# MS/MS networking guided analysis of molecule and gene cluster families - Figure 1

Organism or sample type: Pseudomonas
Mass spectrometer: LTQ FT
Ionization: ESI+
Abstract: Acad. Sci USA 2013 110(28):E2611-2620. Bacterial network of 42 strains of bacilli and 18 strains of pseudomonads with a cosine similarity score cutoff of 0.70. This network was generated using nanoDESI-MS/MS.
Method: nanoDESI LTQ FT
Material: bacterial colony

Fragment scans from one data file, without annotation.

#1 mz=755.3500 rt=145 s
737.3468|100;736.2887|78;711.5040|49;710.4232|25;
745.0221|22;738.5405|21;626.4478|21;745.7645|17;
640.4092|15;719.1628|14;613.4630|12;608.3615|12;
607.2170|12;701.8010|11;694.3398|11;718.3639|11;
695.2288|10;625.3838|10;641.4777|10;746.5354|10;
593.2521|10;429.2598|9;733.0950|9;509.3329|9;
692.3667|9;693.5151|9;624.4218|9;673.5176|9

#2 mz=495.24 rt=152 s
476.1655|100;375.3176|98;477.2760|76;484.7899|29;
478.3344|27;450.4056|27;242.1588|20;271.9950|20;
373.7416|19;379.3333|18;479.4758|18;380.1122|18;
381.3261|18;451.4268|17;366.3889|17;488.0236|16;
466.7292|15;481.3137|15;300.0757|15;427.9906|14;
241.0864|14;445.0515|14;449.3610|13;438.3195|13;
296.1901|13;397.2987|12;423.2133|12;480.2947|11

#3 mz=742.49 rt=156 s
527.3156|100;725.2944|61;724.3329|42;699.3248|37;
723.2317|30;733.6637|26;726.4484|22;732.5222|17;
601.4960|17;734.6277|17;707.5663|16;698.6654|16;
669.6983|15;682.1720|14;695.2290|13;483.3890|12;
615.5813|12;653.0065|12;589.3757|11;612.4804|11;
645.6371|11;631.7305|11;681.3975|10;613.5002|10;
578.5390|10;697.6368|10;514.4346|9;627.6713|9

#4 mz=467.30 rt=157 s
242.0902|100;241.0560|59;448.2332|15;457.9600|12;
449.2333|11;240.0790|10;457.1873|9;248.2571|9;
422.2458|7;407.0732|5;401.1501|4;450.2694|4;
423.3078|4;421.1300|3;454.9048|3;430.3344|3;
420.1343|3;259.1816|3;304.2167|3;419.3756|3

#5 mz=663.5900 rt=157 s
645.2833|100;644.2111|54;377.3895|31;653.7173|27;
646.4370|24;654.6086|20;395.4282|20;527.2703|19;
535.1821|17;618.2572|15;548.4697|15;547.2761|14;
543.2340|13;542.3039|12;652.7851|12;533.2072|11;
516.2572|10;647.4698|10;619.3425|10;497.3571|10;
391.3232|10;349.3328|10;531.4523|10;620.3599|9;
601.0198|9;613.9669|9;606.5095|9;549.3707|9

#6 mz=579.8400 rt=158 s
561.2690|100;570.1891|58;562.4080|44;417.1856|17;
489.1951|17;557.5868|16;414.2856|15;519.2843|14;
466.3306|13;276.2045|13;432.3451|13;535.3280|12;
522.3469|12;551.4478|11;423.2278|11;297.2389|10;
492.2173|10;563.4086|10;533.0817|10;433.1842|10;
491.4417|9;473.4330|9;446.3936|9;520.3762|9;
451.2916|9;416.2246|9;482.7397|9;534.2673|9

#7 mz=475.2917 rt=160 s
234.0490|100;235.0679|82;236.1014|55;188.0688|10;
459.1808|10;242.1944|9;458.2327|9;468.4513|9;
356.2833|7;189.1199|7

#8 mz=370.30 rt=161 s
115.9749|100;351.2398|78;352.2143|62;353.1817|41;
254.2859|38;360.9791|35;362.1438|34;256.1413|29;
360.1050|29;158.1062|27;272.2147|25;326.3541|23;
354.1645|22;181.1203|21;324.2431|17;234.9449|17;
241.0755|16;329.0865|16;129.0542|15;240.0686|15;
250.2521|14;257.0599|14;341.0197|13;251.1144|12;
239.1281|12;335.1190|11;207.2410|11;209.2153|11

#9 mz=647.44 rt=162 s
628.2834|100;629.3463|69;637.4584|43;588.2148|41;
630.2372|36;636.7939|26;531.4763|24;587.1793|20;
617.2520|19;589.2414|18;603.1174|16;602.3920|16;
484.5602|15;574.9390|15;634.3665|14;586.2430|14;
556.3300|13;532.4713|13;527.0781|12;515.3395|12;
487.8489|11;499.2676|11;610.2770|11;616.0537|11;
561.9354|11;365.3380|11;558.6281|11;584.0179|10

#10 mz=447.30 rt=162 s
221.1432|100;429.3291|24;220.1622|18;428.2893|15;
175.1971|13;222.1655|9;437.1533|8;430.2858|6;
438.1625|6;439.0545|6;219.1847|5;226.2655|4;
203.1717|4;411.1862|3;224.2210|3

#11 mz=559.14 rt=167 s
540.2369|100;549.0964|88;541.2952|81;550.1149|49;
514.2790|43;469.0703|38;499.1684|37;542.3721|35;
501.0514|32;516.1786|30;523.2948|25;497.6824|24;
412.3093|20;468.0494|20;459.1664|19;515.3207|19;
501.9955|19;443.5315|18;500.1181|17;402.3740|17;
451.6559|16;332.1956|16;396.2686|16;438.4039|16;
546.2324|16;486.1905|15;409.3221|15;532.2330|14

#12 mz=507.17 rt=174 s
310.2120|100;488.2395|81;407.2748|39;426.0281|32;
489.1953|29;236.2473|23;345.3489|21;496.7754|20;
416.8490|18;280.0947|18;494.0342|17;499.2884|17;
328.3292|16;391.4800|16;462.3126|15;386.2142|14;
483.9058|13;500.2363|13;460.3479|13;461.3671|13;
213.2235|12;377.0930|12;341.1568|12;392.4024|11;
480.3517|11;459.3532|10;449.1537|10;484.5438|10

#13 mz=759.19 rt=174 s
588.2953|100;255.0344|87;740.4530|76;741.3420|67;
616.4897|41;617.6072|38;527.3573|34;749.3153|25;
715.4474|25;750.2917|24;507.2172|24;677.4299|24;
543.2085|24;742.3636|24;515.3678|23;714.4485|21;
587.1449|21;678.4604|20;596.2599|18;723.4059|18;
729.1046|18;669.2661|17;426.3764|17;727.9794|16;
434.2342|16;739.6415|16;668.3467|15;344.1078|13

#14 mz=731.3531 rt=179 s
589.5524|100;685.0178|82;590.5900|54;663.0253|51;
595.0040|40;713.1342|38;712.1488|31;663.9718|30;
684.0590|30;714.0780|25;662.0576|25;685.8442|24;
686.5454|20;707.5172|17;646.7651|16;673.0431|15;
569.1831|13;701.6663|13;670.7169|12;669.7550|12;
509.3054|12;593.9801|11;646.0129|11;710.1913|11;
515.0729|10;694.3752|10;527.1926|9;671.4772|9

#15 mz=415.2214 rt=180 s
119.0798|100;295.2672|39;396.4129|29;397.2103|19;
302.2679|19;277.1357|17;133.0470|17;301.3240|16;
127.0392|14;279.1629|12;355.2543|9;398.1834|9;
346.9773|9;247.0131|8;303.2768|7;258.9360|6;
348.0258|6;368.9977|6;346.0782|5;370.1459|4;
151.1957|3;332.3080|3

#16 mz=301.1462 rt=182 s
233.1378|100;283.1435|81;245.2018|61;255.0502|39;
164.0639|33;282.2665|25;164.9903|21;239.9546|18;
292.1650|11;285.2967|10;271.1569|9;171.0474|9;
272.2080|8;228.1808|8;181.9601|8;246.0897|8;
225.1108|7;128.9586|7;295.3359|7;241.0081|7;
292.7801|7;233.9671|6;226.1804|6;257.1990|6;
204.2450|6;101.9823|5;264.7486|5;243.2779|5

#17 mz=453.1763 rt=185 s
385.0708|100;406.9274|92;435.2633|64;386.0611|32;
327.2717|30;317.1180|29;387.2010|27;443.9390|25;
383.8902|23;316.1738|22;342.0772|20;425.0039|20;
347.1637|19;320.2546|19;434.2194|13;301.1058|13;
405.6552|12;269.2867|11;389.8778|9;302.7422|8;
393.4194|7;242.1804|7;404.8072|6;256.1210|5;
390.6814|5;297.9745|4;259.1162|4;367.3856|4

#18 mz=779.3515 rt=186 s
710.4319|100;711.2269|89;760.1639|78;761.1294|68;
711.8835|67;437.3525|61;732.7616|58;709.7125|37;
745.1313|36;642.8484|33;744.1569|30;523.2938|28;
762.0579|26;721.9042|26;733.5928|26;735.1820|25;
365.3313|24;731.9799|22;638.5541|22;707.1791|22;
668.4068|21;459.3236|21;758.2151|20;755.5791|20;
642.2252|20;579.2632|20;713.8856|19;597.4175|17

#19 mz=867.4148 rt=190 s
807.2887|100;705.1136|95;849.3744|60;848.4528|37;
808.2301|35;543.2437|32;850.5183|29;806.6593|15;
822.4352|14;738.5499|13;844.0443|12;857.6188|11;
845.1595|11;830.5315|10;687.2500|10;847.4083|9;
715.8788|9;805.1205|9;777.4653|8;824.3856|8;
838.8711|8;821.1393|7;706.3765|7;836.6974|7;
723.7574|7;623.5643|7;431.2866|7;748.4658|7

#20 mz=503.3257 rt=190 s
382.2840|100;484.2936|51;485.2943|48;381.4036|47;
493.2096|30;493.9477|28;276.1171|28;486.3269|20;
389.4396|12;278.1480|12;383.3380|12;471.4531|10;
277.2675|10;371.2204|9;288.2024|9;385.3959|9;
459.3430|9;494.8799|8;458.3217|8;466.5544|8;
430.3347|8;369.2495|8;442.3992|8;355.3150|8;
158.0435|7;387.3667|7;271.1739|7;370.2303|7

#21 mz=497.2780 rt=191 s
377.3071|100;378.2788|18;256.1703|15;272.0077|4

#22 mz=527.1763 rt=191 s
365.1635|100;347.2086|85;467.2145|44;509.1793|35;
366.2569|13;407.3773|12;348.2628|9;510.2227|9;
468.1848|8;305.2222|5;408.3216|4;185.0593|3

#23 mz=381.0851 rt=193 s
370.9599|100;372.2926|72;362.2580|72;296.2319|66;
364.2202|61;299.9635|61;373.2799|47;363.0420|41;
322.3622|36;344.3134|27;345.4092|27;290.2147|23;
251.1592|21;305.3069|20;368.2044|20;374.7791|19;
237.0971|19;334.2122|17;336.1696|17;281.9947|17;
230.1177|17;315.7767|16;156.1320|15;219.0586|15;
227.8677|15;297.2416|14;220.0258|14;269.1686|14

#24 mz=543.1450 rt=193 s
525.2778|100;524.1932|69;423.4944|65;532.9745|62;
424.2838|57;534.1154|45;498.5405|35;535.5082|34;
526.0211|34;477.8390|33;422.4484|30;495.8831|29;
421.6799|26;469.7010|25;428.2083|25;410.4232|24;
381.2643|23;512.5168|23;439.8195|22;415.2736|22;
312.1231|21;443.3040|20;499.3491|20;526.6305|19;
536.3981|18;274.2321|18;474.5514|18;516.3512|18

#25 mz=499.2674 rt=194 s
379.2988|100;378.3497|36;380.2849|16;377.3690|13;
274.0991|8;256.0626|3

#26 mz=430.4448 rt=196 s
412.2666|100;411.3323|79;413.2373|57;414.0084|43;
420.1964|43;421.9752|39;203.2016|39;246.0777|38;
385.1990|34;314.3107|26;397.4281|25;301.1804|22;
421.0050|21;383.1956|21;129.0812|20;310.0616|19;
372.2169|18;348.2873|18;393.3155|17;386.2745|17;
395.3697|17;311.1509|17;363.2110|16;303.2795|16;
346.0789|15;394.4544|15;222.9967|15;341.2516|15

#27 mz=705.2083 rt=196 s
687.3215|100;686.2529|100;688.4100|67;659.0653|55;
563.5155|50;657.8690|41;685.3248|41;363.1882|38;
543.2439|38;645.1824|28;564.6849|27;696.0078|26;
574.7313|26;525.1698|22;619.8740|22;689.5648|22;
538.5825|21;558.1816|21;585.4545|21;620.7512|21;
670.3942|21;668.1688|20;588.2939|19;557.1913|18;
362.2477|18;542.4328|17;674.1907|16;589.4475|16

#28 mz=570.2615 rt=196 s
551.3273|100;552.2892|94;509.1151|66;559.9116|38;
525.2250|37;560.7307|34;526.1930|32;457.4139|30;
510.2442|30;449.2375|28;407.2824|26;452.2259|25;
553.1144|25;456.3819|24;524.2914|20;441.3147|19;
442.3172|19;527.3094|19;555.2745|18;553.7476|18;
408.0878|17;440.5233|17;480.2066|16;436.7630|16;
431.5182|14;498.5106|14;347.3088|13;482.8649|13

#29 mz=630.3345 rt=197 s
611.2940|100;612.3122|73;569.2114|40;613.2441|37;
421.9133|31;516.3953|28;620.8671|22;467.2979|21;
620.1049|20;586.2377|19;551.5524|18;483.1740|17;
585.3663|17;593.1528|17;499.3090|16;583.0549|16;
599.4443|15;514.2537|15;482.4231|14;515.4758|14;
512.2490|13;509.0887|13;572.9067|12;587.4290|12;
501.3726|12;502.4250|12;510.3053|12;544.8621|11

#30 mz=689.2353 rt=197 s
527.1614|100;509.1636|78;629.1351|56;347.1723|38;
365.1260|27;528.2504|21;671.2479|20;510.2211|15;
630.2335|14;672.3248|11;670.2925|8;467.1931|7;
569.1958|7;348.2711|5;346.0230|5;366.2037|4;
642.0338|4;599.1780|3;643.0182|3
